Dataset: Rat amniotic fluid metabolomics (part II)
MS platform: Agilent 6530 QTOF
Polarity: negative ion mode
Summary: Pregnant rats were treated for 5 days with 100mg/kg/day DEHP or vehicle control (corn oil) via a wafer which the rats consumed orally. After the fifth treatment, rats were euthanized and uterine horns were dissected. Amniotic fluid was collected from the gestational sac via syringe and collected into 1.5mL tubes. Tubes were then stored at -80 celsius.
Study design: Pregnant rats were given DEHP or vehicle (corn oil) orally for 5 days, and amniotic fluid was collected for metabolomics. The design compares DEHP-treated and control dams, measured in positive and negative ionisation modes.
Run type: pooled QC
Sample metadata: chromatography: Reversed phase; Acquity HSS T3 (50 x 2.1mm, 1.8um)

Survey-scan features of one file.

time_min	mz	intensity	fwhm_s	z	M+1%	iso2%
25.72	867.636	1.7e3	9	-	-	-
25.72	840.644	3.7e3	5	1	56	-
25.73	776.559	3.7e3	5	1	40	-
25.73	678.558	2.3e3	5	1	55	61
25.73	774.536	1.5e3	5	1	64	-
25.74	701.491	1.7e3	6	1	53	49
25.76	395.388	2.4e3	4	1	29	-
25.77	637.505	1.1e4	11	1	43	-
25.81	857.521	1.5e3	36	-	-	-
25.82	304.912	1.7e3	48	-	-	-
25.83	885.601	2.8e3	6	-	-	-
25.84	807.614	1.8e3	8	1	60	43
25.86	817.644	1.0e4	8	-	-	-
25.87	926.610	3.3e3	10	1	62	26
25.87	173.957	3.1e3	13	-	-	-
25.87	831.652	2.0e3	6	-	-	-
25.87	988.579	1.5e3	11	1	67	29
25.88	242.943	4.0e3	263	-	-	-
25.88	848.600	2.4e3	8	1	55	44
25.89	173.926	5.0e3	28	-	-	-
25.89	882.625	1.9e3	10	-	-	-
25.90	687.521	4.1e3	6	1	48	16
25.90	138.895	1.7e3	9	-	-	-
25.92	916.593	1.5e3	10	1	59	-
25.92	818.641	5.5e3	11	1	47	-
25.92	828.656	3.8e3	5	1	61	-
25.92	833.613	3.3e3	9	1	53	-
25.92	901.610	1.7e3	6	1	50	-
25.93	912.643	2.2e3	7	-	-	-
25.93	138.897	1.7e3	8	-	-	-
25.94	914.604	4.4e3	5	1	77	38
25.94	820.626	2.1e3	6	-	-	-
25.95	842.629	2.2e3	7	-	-	-
25.95	207.836	1.8e3	14	-	-	-
25.95	166.924	1.4e3	47	-	-	-
25.96	892.643	2.5e3	6	1	61	29
25.96	885.553	2.5e3	51	1	51	-
25.99	173.930	4.2e3	4	-	-	-
25.99	278.881	1.5e3	7	-	-	-
26.02	339.200	4.7e3	40	1	22	-
26.02	165.896	1.8e3	32	-	-	-
26.02	310.931	1.5e3	24	-	-	-
26.02	663.520	1.0e4	6	1	51	13
26.02	778.358	2.1e3	7	1	50	108
26.02	155.866	1.6e3	22	-	-	-
26.03	153.869	2.2e3	40	-	-	-
26.03	230.873	1.6e3	11	-	-	-
26.06	856.670	1.5e3	5	-	-	-
26.07	940.619	7.7e3	5	1	68	30
26.07	854.672	6.0e3	6	-	-	-
26.08	728.560	3.3e3	5	1	49	17
26.08	173.956	2.4e3	9	-	-	-
26.09	846.644	4.4e3	7	1	53	21
26.09	778.575	2.1e3	6	1	55	28
26.09	138.894	1.5e3	7	-	-	-
26.10	628.544	3.8e3	5	1	42	40
26.10	724.519	3.1e3	5	1	50	20
26.11	911.647	6.0e3	7	1	60	21
26.11	929.606	2.6e3	7	1	63	-
26.11	979.637	2.2e3	8	1	61	26
26.12	833.627	5.0e3	7	1	52	44
26.12	973.618	2.9e3	8	1	56	25
26.12	901.613	2.0e3	8	1	53	-
26.13	207.923	1.9e3	41	-	-	-
26.13	858.658	1.5e3	8	-	-	-
26.15	115.955	1.7e3	10	-	-	-
26.17	207.925	1.6e3	4	-	-	-
26.19	201.887	2.3e3	13	-	-	-
26.19	260.903	1.4e3	15	-	-	-
26.20	802.570	1.6e3	8	1	58	57
26.20	259.870	1.5e3	7	-	-	-
26.21	200.859	2.6e3	10	-	-	-
26.21	191.861	1.7e3	10	-	-	-
26.22	205.840	2.7e3	9	-	-	-
26.22	193.856	1.8e3	9	-	-	-
26.22	160.842	1.5e3	37	-	-	-
26.23	207.836	2.7e3	10	-	-	-
26.23	284.877	2.4e3	9	-	-	-
26.23	869.668	1.5e3	10	1	69	32
26.24	138.895	2.0e3	17	-	-	-
26.24	162.840	1.7e3	32	-	-	-
26.25	188.903	1.8e3	12	-	-	-
26.26	230.871	2.4e3	9	-	-	-
26.28	182.900	1.4e3	41	-	-	-
26.29	603.477	7.9e3	5	1	42	37
26.29	854.670	1.7e3	7	1	74	-
26.30	940.621	2.0e3	7	-	-	-
26.30	277.147	1.6e3	13	-	-	-
26.32	889.618	2.8e3	7	1	47	41
26.34	899.648	9.9e3	7	1	54	18
26.34	821.632	7.1e3	7	1	57	48
26.34	961.618	4.3e3	7	1	54	23
26.34	917.615	3.7e3	13	1	66	33
26.34	967.637	3.2e3	8	1	53	25
26.34	868.644	1.5e3	7	1	54	-
26.35	967.632	2.8e3	5	1	61	29
26.37	778.574	3.1e3	8	1	48	30
26.38	203.973	1.6e3	17	-	-	-
26.40	664.588	8.4e3	7	1	50	14
26.41	428.187	1.6e3	19	-	-	-
26.41	679.507	1.5e3	7	-	-	-
26.42	977.605	1.7e3	10	-	-	-
26.43	173.926	6.7e3	18	-	-	-
26.43	993.650	4.2e3	11	-	-	-
26.43	173.957	3.4e3	18	-	-	-
26.43	887.567	1.9e3	75	-	-	-
26.43	833.522	1.5e3	24	-	-	-
26.44	850.648	3.2e3	8	1	30	10
26.44	115.955	2.3e3	20	-	-	-
26.44	883.536	2.2e3	54	1	59	-
26.45	943.622	7.6e3	8	1	65	31
26.46	916.638	2.2e3	11	-	-	-
26.47	987.633	7.1e3	9	1	59	22
26.47	379.268	2.1e3	46	1	37	-
26.47	622.578	2.0e3	5	1	49	-
26.47	218.955	1.7e3	22	-	-	-
26.47	929.620	1.5e3	9	1	55	-
26.47	849.647	6.2e3	9	-	-	-
26.48	842.673	3.5e3	4	1	57	-
26.48	994.652	2.6e3	11	-	-	-
26.48	754.575	1.6e3	6	-	-	-
26.49	915.633	3.8e3	10	-	-	-
26.49	612.550	2.0e3	6	-	-	-
26.49	928.636	1.7e3	4	-	-	-
26.49	833.648	1.7e3	4	-	-	-
26.49	983.621	1.6e3	11	1	67	-
26.49	684.601	1.5e3	3	1	38	-
26.56	639.520	7.2e3	7	1	42	11
26.57	339.200	4.2e3	15	1	21	10
26.57	165.895	1.9e3	26	-	-	-
26.57	135.898	1.4e3	20	-	-	-
26.59	756.355	2.6e3	8	1	40	38
26.59	754.360	2.2e3	8	1	61	-
26.60	465.304	3.3e3	48	1	35	12
26.62	207.836	1.9e3	9	-	-	-
26.63	230.872	1.9e3	7	-	-	-
26.64	132.872	1.7e3	11	-	-	-
26.64	268.852	1.5e3	4	-	-	-
26.65	248.965	2.0e3	56	-	-	-
26.65	166.923	1.4e3	13	-	-	-
26.66	868.643	2.9e3	7	1	60	-
26.67	860.651	2.2e3	7	-	-	-
26.68	796.575	2.5e3	6	1	61	25
26.68	132.870	2.0e3	52	-	-	-
26.69	203.973	1.6e3	11	-	-	-
26.70	428.186	1.5e3	13	1	41	-
26.70	700.597	1.5e3	6	1	45	47
26.71	925.662	1.0e4	9	-	-	-
26.71	943.622	4.2e3	8	-	-	-
26.71	642.560	2.1e3	6	1	38	41
26.72	847.646	7.6e3	8	1	58	49
26.72	987.632	4.5e3	9	-	-	-
26.72	917.634	1.8e3	9	-	-	-
26.72	983.619	1.5e3	11	1	63	49
26.72	738.534	1.9e3	7	-	-	-
26.72	755.538	1.8e3	15	1	64	51
26.74	915.636	2.8e3	9	-	-	-
26.76	845.673	1.9e3	8	1	63	-
26.77	173.926	5.1e3	9	-	-	-
26.77	173.956	2.7e3	9	-	-	-
26.78	227.201	1.7e3	39	-	-	-
26.80	895.658	1.6e3	3	-	-	-
26.82	765.562	2.1e3	14	1	50	23
26.82	764.551	1.8e3	7	-	-	-
26.82	668.575	1.6e3	8	1	56	-
26.84	155.866	2.0e3	13	-	-	-
26.84	379.270	1.6e3	5	-	-	-
26.85	894.659	3.5e3	8	1	49	-
26.86	780.373	2.3e3	8	1	44	110
26.87	665.536	5.7e3	7	1	50	15
26.89	871.690	3.8e3	8	1	57	21
26.97	191.862	1.6e3	12	-	-	-
26.98	159.947	1.9e3	22	-	-	-
26.99	913.662	3.2e3	9	1	60	27
27.00	138.894	1.7e3	36	-	-	-
27.00	931.623	1.6e3	9	1	59	-
27.02	859.688	2.8e3	9	1	60	-
27.02	835.648	2.5e3	9	1	57	45
27.03	668.576	4.8e3	6	1	47	45
27.05	764.549	7.3e3	6	1	60	22
27.05	678.604	1.9e3	6	1	52	-
27.08	195.812	1.5e3	21	-	-	-
27.17	942.634	2.8e3	7	1	69	-
27.23	920.675	3.6e3	10	1	66	25
27.24	132.869	2.0e3	24	-	-	-
27.29	149.919	1.5e3	37	-	-	-
27.29	260.901	1.5e3	36	-	-	-
27.32	656.575	3.1e3	7	1	53	50
27.32	752.551	6.3e3	7	1	58	24
27.32	739.544	1.6e3	9	1	48	52
27.33	749.573	1.7e3	10	-	-	-
27.34	666.603	1.6e3	7	-	-	-
27.37	599.320	5.0e3	71	1	36	-
27.41	859.534	2.0e3	100	-	-	-
27.44	259.871	1.7e3	44	-	-	-
27.45	201.886	2.4e3	62	-	-	-
27.52	173.927	3.2e3	14	-	-	-
27.53	682.591	9.2e3	7	1	47	48
27.54	692.620	4.3e3	7	1	55	13
27.55	260.899	1.7e3	10	-	-	-
27.57	188.903	2.1e3	62	-	-	-
27.58	138.894	1.5e3	4	-	-	-
27.65	199.850	1.9e3	43	-	-	-
27.74	849.662	3.1e3	10	-	-	-
27.74	195.813	1.5e3	30	-	-	-
27.75	197.809	2.0e3	83	-	-	-
27.76	945.639	1.6e3	10	1	80	-
27.76	227.201	1.5e3	52	-	-	-
27.77	927.678	4.4e3	10	1	56	19
27.77	850.665	1.7e3	9	-	-	-
27.77	851.663	1.6e3	9	1	48	-
27.77	631.508	1.5e3	6	1	47	50
27.77	995.666	1.5e3	11	1	69	37
27.77	138.895	1.5e3	32	-	-	-
27.77	173.928	4.5e3	23	-	-	-
27.79	989.649	2.0e3	9	-	-	-
27.79	159.948	1.7e3	18	-	-	-
27.84	682.592	1.1e4	8	1	48	45
27.87	692.621	3.9e3	8	1	55	-
27.94	201.884	2.0e3	5	-	-	-
27.96	249.844	1.8e3	63	-	-	-
28.01	102.937	5.2e3	194	-	-	-
28.08	132.869	2.1e3	49	-	-	-
28.10	792.582	2.3e3	8	1	68	31
28.13	657.524	2.5e3	9	1	49	-
28.16	780.581	2.2e3	8	1	61	25
28.16	659.524	1.5e3	7	-	-	-
28.21	766.565	4.2e3	9	1	54	20
28.22	670.592	1.8e3	10	-	-	-
28.23	203.885	1.6e3	86	-	-	-
28.25	249.842	1.6e3	8	-	-	-
28.26	896.676	1.5e3	11	1	58	28
28.28	199.850	1.9e3	97	-	-	-
28.39	209.834	1.5e3	96	-	-	-
28.39	203.884	1.5e3	5	-	-	-
28.41	197.808	1.7e3	22	-	-	-
28.43	922.690	4.3e3	11	1	61	-
28.43	173.927	3.1e3	46	-	-	-
28.52	201.886	2.7e3	88	-	-	-
28.53	260.901	1.5e3	55	-	-	-
28.56	173.930	2.7e3	7	-	-	-
28.82	284.878	3.7e3	104	-	-	-
28.84	102.952	2.7e3	4	-	-	-
29.06	102.952	2.8e3	6	-	-	-
29.08	102.938	4.1e3	17	1	8	-
29.17	248.965	2.2e3	109	-	-	-
29.18	102.934	4.0e3	5	-	-	-
29.21	694.636	2.8e3	8	1	53	19
29.23	780.582	9.6e3	9	1	57	23
29.23	684.608	4.7e3	9	1	51	45
29.25	956.969	1.6e3	4	-	-	-
29.38	132.872	2.2e3	4	-	-	-
29.41	102.933	4.0e3	4	-	-	-
29.41	102.952	3.0e3	4	-	-	-
29.44	102.939	3.9e3	17	-	-	-
29.46	310.930	1.6e3	185	-	-	-
29.58	248.963	2.1e3	4	-	-	-
29.83	102.938	3.9e3	7	-	-	-
29.96	102.939	4.2e3	4	-	-	-
